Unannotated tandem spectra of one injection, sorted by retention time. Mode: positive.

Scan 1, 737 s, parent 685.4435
{109.0463: 490 / 159.0490: 870 / 227.0701: 999 / 292.0014: 527 / 295.0881: 481 / 325.3809: 518 / 380.1024: 638 / 437.2496: 564 / 554.6868: 518 / 588.8028: 481 / 600.8195: 490 / 616.2484: 555 / 616.9107: 536 / 639.5427: 453 / 644.2634: 546 / 651.7685: 481 / 681.9509: 500 / 682.9790: 444}

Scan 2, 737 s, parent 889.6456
{227.0697: 150 / 531.5159: 182 / 532.5130: 187 / 548.5330: 132 / 549.5315: 311 / 550.5280: 112 / 559.5152: 100 / 561.5264: 120 / 577.5562: 101 / 591.5677: 632 / 592.5640: 333 / 593.5583: 104 / 608.5754: 213 / 609.5829: 486 / 610.5812: 184 / 611.5939: 129 / 888.0320: 999 / 888.1313: 112}

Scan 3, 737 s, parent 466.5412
{96.1320: 741 / 132.8321: 775 / 163.1666: 620 / 172.1773: 775 / 178.1210: 982 / 193.0804: 723 / 206.2517: 792 / 209.9159: 620 / 220.2089: 723 / 227.0738: 637 / 244.0341: 706 / 344.6762: 741 / 370.3695: 603 / 384.3134: 741 / 397.4426: 947 / 410.3003: 741 / 430.0820: 999 / 466.5427: 723}

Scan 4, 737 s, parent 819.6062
{147.0854: 341 / 172.8965: 359 / 227.0750: 999 / 243.0471: 347 / 251.2990: 293 / 361.4113: 317 / 365.3107: 293 / 393.4088: 329 / 435.4366: 305 / 537.5511: 485 / 551.8071: 335 / 787.0256: 287 / 815.9346: 347 / 815.9915: 562 / 816.9438: 341 / 817.0558: 389 / 817.5801: 329 / 817.9763: 407}

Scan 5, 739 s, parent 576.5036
{159.0009: 323 / 161.0589: 323 / 172.1595: 330 / 301.2976: 279 / 383.4258: 316 / 403.7249: 374 / 421.1954: 279 / 437.2942: 367 / 439.2728: 294 / 440.6722: 397 / 507.2833: 448 / 531.6110: 330 / 562.6627: 294 / 573.5503: 866 / 573.6163: 316 / 574.5972: 543 / 574.6357: 999 / 574.6821: 316}

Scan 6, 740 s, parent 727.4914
{97.0518: 61 / 235.1891: 57 / 252.9329: 70 / 295.0137: 56 / 459.4379: 82 / 461.4397: 84 / 513.5617: 69 / 591.6444: 161 / 639.7137: 71 / 641.7081: 93 / 685.6093: 999 / 686.6177: 553 / 687.6259: 274 / 688.6022: 61 / 695.6443: 71 / 711.3767: 59 / 725.6953: 130 / 725.9180: 61}

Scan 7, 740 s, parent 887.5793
{227.0057: 165 / 531.3744: 204 / 548.4169: 175 / 549.3850: 468 / 550.3943: 340 / 551.3713: 159 / 559.3842: 152 / 560.3793: 186 / 591.4097: 657 / 591.4890: 147 / 592.4155: 319 / 594.4543: 137 / 608.4218: 474 / 609.4215: 999 / 610.4263: 523 / 611.4088: 332 / 884.8870: 155 / 885.7836: 168}

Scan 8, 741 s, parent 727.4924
{227.0642: 112 / 430.1807: 65 / 458.2464: 68 / 490.5396: 87 / 591.8032: 113 / 592.8005: 79 / 641.8914: 86 / 667.4792: 66 / 685.7899: 999 / 686.7903: 688 / 687.7979: 201 / 714.0590: 68 / 723.8537: 79 / 724.9805: 107 / 725.1450: 73 / 725.8483: 153 / 725.9055: 122 / 725.9445: 83}

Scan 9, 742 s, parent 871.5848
{123.1583: 80 / 147.1239: 69 / 159.0437: 85 / 227.0671: 120 / 383.1353: 67 / 400.4258: 66 / 501.5707: 69 / 503.5085: 66 / 533.5328: 466 / 534.5273: 100 / 535.5311: 124 / 567.1739: 67 / 591.5737: 146 / 592.5723: 521 / 593.5797: 999 / 594.5854: 485 / 595.5823: 78 / 870.0612: 113}

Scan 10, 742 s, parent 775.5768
{188.0568: 559 / 211.2243: 583 / 227.0760: 797 / 232.2838: 630 / 303.7129: 571 / 349.8099: 856 / 371.3544: 595 / 499.6109: 547 / 566.8390: 583 / 692.4311: 606 / 730.8708: 571 / 758.0878: 642 / 770.3930: 583 / 771.9449: 630 / 772.9147: 559 / 773.0058: 892 / 773.9494: 999 / 774.0098: 821}

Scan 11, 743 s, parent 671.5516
{138.1594: 539 / 147.1942: 489 / 159.0506: 679 / 163.1197: 440 / 227.0720: 430 / 271.2721: 449 / 279.2481: 459 / 317.3234: 430 / 339.3787: 629 / 363.1248: 809 / 377.4178: 559 / 391.4517: 939 / 438.1371: 440 / 441.4854: 829 / 445.5111: 609 / 565.6462: 430 / 655.0818: 609 / 669.8198: 999}

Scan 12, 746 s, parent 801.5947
{159.0473: 686 / 182.0461: 394 / 227.0698: 999 / 253.0483: 401 / 279.2790: 423 / 293.3559: 386 / 312.9812: 416 / 362.3922: 452 / 363.1125: 503 / 431.1378: 715 / 544.7154: 474 / 671.7737: 438 / 689.8156: 416 / 787.4398: 423 / 789.6000: 423 / 799.0208: 591 / 799.0638: 642 / 800.0737: 496}

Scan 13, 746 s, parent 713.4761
{159.0487: 645 / 174.0984: 615 / 219.0239: 676 / 273.3195: 599 / 291.2990: 707 / 300.3620: 599 / 321.2943: 599 / 349.3783: 615 / 359.2800: 661 / 420.9063: 707 / 437.4638: 676 / 439.3629: 753 / 575.4196: 645 / 654.8395: 676 / 670.7164: 999 / 698.2562: 799 / 709.9565: 645 / 711.8514: 984}

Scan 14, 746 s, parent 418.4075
{142.1070: 634 / 218.2027: 999 / 230.9428: 729 / 256.9679: 793 / 341.2785: 650 / 345.7503: 809 / 373.4616: 904 / 390.2777: 714 / 415.5081: 666}

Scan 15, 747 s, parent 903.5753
{227.0693: 999 / 363.1173: 283 / 460.4599: 195 / 492.4921: 287 / 519.5052: 329 / 520.5147: 702 / 521.5192: 253 / 538.5320: 234 / 548.5558: 243 / 574.5500: 197 / 575.5574: 324 / 576.5687: 315 / 606.5952: 366 / 607.5752: 204 / 624.5817: 211 / 625.5820: 304 / 661.6539: 480 / 902.0263: 422}

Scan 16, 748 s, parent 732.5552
{125.8822: 150 / 159.0468: 312 / 227.0703: 222 / 330.3636: 153 / 407.4666: 150 / 427.4165: 215 / 431.1327: 821 / 457.0806: 137 / 503.6660: 162 / 608.7323: 225 / 687.8041: 268 / 714.8655: 169 / 728.8594: 999 / 728.9646: 162 / 729.8731: 378 / 729.9982: 200 / 730.8683: 278 / 730.9962: 272}

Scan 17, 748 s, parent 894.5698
{156.1720: 54 / 159.0475: 94 / 227.0688: 80 / 295.0938: 67 / 357.2000: 48 / 496.8406: 64 / 523.4839: 64 / 538.5119: 70 / 539.5226: 999 / 540.5258: 327 / 541.5182: 132 / 614.5462: 51 / 670.3193: 49 / 891.0569: 75 / 891.1396: 60 / 892.0401: 63 / 892.1222: 163 / 893.0624: 51}

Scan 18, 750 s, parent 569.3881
{159.0467: 556 / 183.2058: 190 / 190.2236: 190 / 227.0684: 999 / 257.0639: 172 / 295.0930: 293 / 301.3740: 168 / 345.3089: 168 / 346.3151: 179 / 363.1139: 384 / 364.1161: 227 / 431.0674: 165 / 431.1400: 388 / 457.5109: 267 / 491.7824: 183 / 522.8384: 205 / 533.6219: 165 / 534.1049: 205}

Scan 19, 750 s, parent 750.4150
{207.2317: 51 / 227.0689: 121 / 295.2675: 50 / 418.5045: 48 / 477.4220: 48 / 494.8199: 47 / 528.7676: 50 / 617.8336: 49 / 693.7241: 89 / 694.7121: 53 / 705.8586: 55 / 709.7534: 999 / 710.7559: 542 / 711.3359: 49 / 711.7497: 532 / 712.7619: 304 / 713.7524: 97 / 736.3967: 50}

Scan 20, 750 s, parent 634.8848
{157.0691: 54 / 227.0705: 314 / 227.1710: 52 / 228.0299: 65 / 244.0789: 47 / 295.0981: 97 / 345.3057: 53 / 363.1185: 151 / 398.3302: 48 / 431.1429: 275 / 457.4976: 57 / 497.1741: 50 / 562.8635: 54 / 569.6766: 999 / 570.6838: 275 / 612.3981: 64 / 632.8729: 106 / 634.8853: 64}

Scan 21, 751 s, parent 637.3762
{130.1616: 52 / 184.8971: 36 / 216.0599: 40 / 226.9528: 148 / 294.9457: 39 / 311.2958: 44 / 362.9349: 114 / 363.1558: 38 / 363.9288: 37 / 413.4296: 39 / 430.9149: 53 / 457.2565: 88 / 508.5456: 36 / 569.3896: 999 / 570.3954: 309 / 571.3966: 85 / 572.4116: 45 / 633.4172: 43}

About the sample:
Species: Cyanobacteria
MS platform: maXis
This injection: method: maXis instrument
Data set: Cyanobacterial collection Plate31
